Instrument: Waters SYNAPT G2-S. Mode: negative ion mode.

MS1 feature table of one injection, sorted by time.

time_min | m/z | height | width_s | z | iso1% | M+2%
4.89 | 193.091 | 2.6e2 | 66 | - | - | -
4.89 | 569.304 | 2.0e2 | 61 | - | - | -
4.95 | 963.659 | 4.7e2 | 145 | - | - | -
4.95 | 328.185 | 3.7e2 | 241 | - | - | -
4.95 | 181.052 | 3.0e2 | 102 | - | - | -
4.95 | 298.246 | 2.8e2 | 46 | - | - | -
4.95 | 207.104 | 2.8e2 | 38 | - | - | -
4.95 | 297.169 | 2.4e2 | 29 | - | - | -
4.95 | 489.279 | 2.3e2 | 55 | - | - | -
4.95 | 295.124 | 2.1e2 | 32 | - | - | -
4.95 | 129.975 | 2.1e2 | 20 | - | - | -
4.95 | 1065.659 | 2.0e2 | 43 | - | - | -
4.95 | 294.137 | 2.0e2 | 24 | - | - | -
5.00 | 379.216 | 2.7e2 | 174 | - | - | -
5.00 | 415.233 | 2.3e2 | 90 | - | - | -
5.00 | 547.403 | 1.8e2 | 21 | - | - | -
5.00 | 315.198 | 1.8e2 | 20 | - | - | -
5.00 | 243.180 | 1.8e2 | 40 | - | - | -
5.05 | 239.067 | 3.4e2 | 157 | - | - | -
5.05 | 223.029 | 3.1e2 | 177 | - | - | -
5.05 | 281.141 | 3.0e2 | 280 | - | - | -
5.05 | 249.034 | 2.3e2 | 35 | - | - | -
5.05 | 218.984 | 2.0e2 | 15 | - | - | -
5.10 | 395.247 | 4.2e2 | 159 | - | - | -
5.10 | 313.107 | 3.5e2 | 37 | - | - | -
5.10 | 93.034 | 2.8e2 | 110 | - | - | -
5.10 | 666.064 | 2.6e2 | 26 | - | - | -
5.10 | 469.159 | 1.9e2 | 75 | - | - | -
5.15 | 263.132 | 3.2e2 | 174 | - | - | -
5.15 | 301.165 | 2.2e2 | 21 | - | - | -
5.20 | 475.177 | 3.8e2 | 244 | - | - | -
5.20 | 337.183 | 3.4e2 | 99 | - | - | -
5.20 | 463.309 | 2.7e2 | 58 | - | - | -
5.20 | 134.895 | 2.5e2 | 96 | - | - | -
5.20 | 323.159 | 2.4e2 | 20 | - | - | -
5.20 | 197.155 | 2.2e2 | 90 | - | - | -
5.20 | 455.143 | 2.2e2 | 23 | - | - | -
5.20 | 579.243 | 2.1e2 | 47 | - | - | -
5.25 | 402.166 | 3.1e2 | 32 | - | - | -
5.25 | 473.308 | 2.5e2 | 142 | - | - | -
5.25 | 582.985 | 2.4e2 | 32 | - | - | -
5.25 | 223.985 | 2.2e2 | 49 | - | - | -
5.25 | 612.316 | 2.2e2 | 58 | - | - | -
5.25 | 306.920 | 2.0e2 | 26 | - | - | -
5.25 | 153.974 | 2.0e2 | 40 | - | - | -
5.25 | 290.141 | 1.9e2 | 20 | - | - | -
5.25 | 299.150 | 1.6e2 | 41 | - | - | -
5.30 | 171.067 | 3.4e2 | 26 | - | - | -
5.30 | 243.197 | 2.5e2 | 226 | - | - | -
5.30 | 173.031 | 2.3e2 | 75 | - | - | -
5.30 | 570.346 | 2.0e2 | 35 | - | - | -
5.30 | 261.038 | 1.8e2 | 23 | - | - | -
5.30 | 245.085 | 1.8e2 | 40 | - | - | -
5.30 | 267.125 | 1.7e2 | 23 | - | - | -
5.30 | 257.139 | 1.7e2 | 17 | - | - | -
5.38 | 397.165 | 2.8e2 | 23 | - | - | -
5.38 | 489.304 | 2.5e2 | 104 | - | - | -
5.38 | 322.215 | 2.2e2 | 46 | - | - | -
5.38 | 423.161 | 2.2e2 | 41 | - | - | -
5.43 | 313.178 | 2.7e2 | 41 | - | - | -
5.43 | 269.250 | 2.6e2 | 75 | - | - | -
5.43 | 251.096 | 2.5e2 | 38 | - | - | -
5.43 | 1032.585 | 2.5e2 | 213 | - | - | -
5.43 | 295.177 | 2.3e2 | 26 | - | - | -
5.43 | 281.104 | 2.1e2 | 63 | - | - | -
5.43 | 213.150 | 1.8e2 | 26 | - | - | -
5.43 | 143.988 | 1.7e2 | 26 | - | - | -
5.43 | 599.383 | 1.6e2 | 26 | - | - | -
5.48 | 611.313 | 4.3e2 | 128 | - | - | -
5.48 | 251.131 | 2.6e2 | 159 | - | - | -
5.48 | 222.042 | 2.4e2 | 17 | - | - | -
5.48 | 379.183 | 2.3e2 | 55 | - | - | -
5.48 | 181.002 | 2.2e2 | 21 | - | - | -
5.48 | 441.204 | 2.1e2 | 136 | - | - | -
5.48 | 206.010 | 2.0e2 | 18 | - | - | -
5.48 | 251.059 | 1.8e2 | 32 | - | - | -
5.48 | 210.040 | 1.8e2 | 26 | - | - | -
5.53 | 275.166 | 2.5e2 | 26 | - | - | -
5.53 | 152.035 | 2.5e2 | 84 | - | - | -
5.53 | 134.047 | 2.5e2 | 44 | - | - | -
5.53 | 220.147 | 2.1e2 | 21 | - | - | -
5.53 | 339.328 | 2.0e2 | 49 | - | - | -
5.53 | 345.138 | 2.0e2 | 35 | - | - | -
5.53 | 325.142 | 1.7e2 | 29 | - | - | -
5.58 | 631.497 | 2.8e2 | 50 | - | - | -
5.58 | 381.199 | 2.8e2 | 53 | - | - | -
5.58 | 179.038 | 2.7e2 | 58 | - | - | -
5.58 | 315.195 | 2.2e2 | 52 | - | - | -
5.58 | 951.683 | 2.2e2 | 58 | - | - | -
5.58 | 145.051 | 2.0e2 | 18 | - | - | -
5.58 | 193.088 | 2.0e2 | 61 | - | - | -
5.58 | 465.172 | 1.9e2 | 29 | - | - | -
5.58 | 706.498 | 1.9e2 | 23 | - | - | -
5.63 | 269.139 | 3.4e2 | 110 | - | - | -
5.63 | 585.367 | 3.1e2 | 46 | - | - | -
5.63 | 275.092 | 2.7e2 | 75 | - | - | -
5.63 | 401.125 | 2.4e2 | 110 | - | - | -
5.63 | 211.134 | 2.4e2 | 136 | - | - | -
5.63 | 179.001 | 2.2e2 | 41 | - | - | -
5.63 | 641.428 | 2.0e2 | 20 | - | - | -
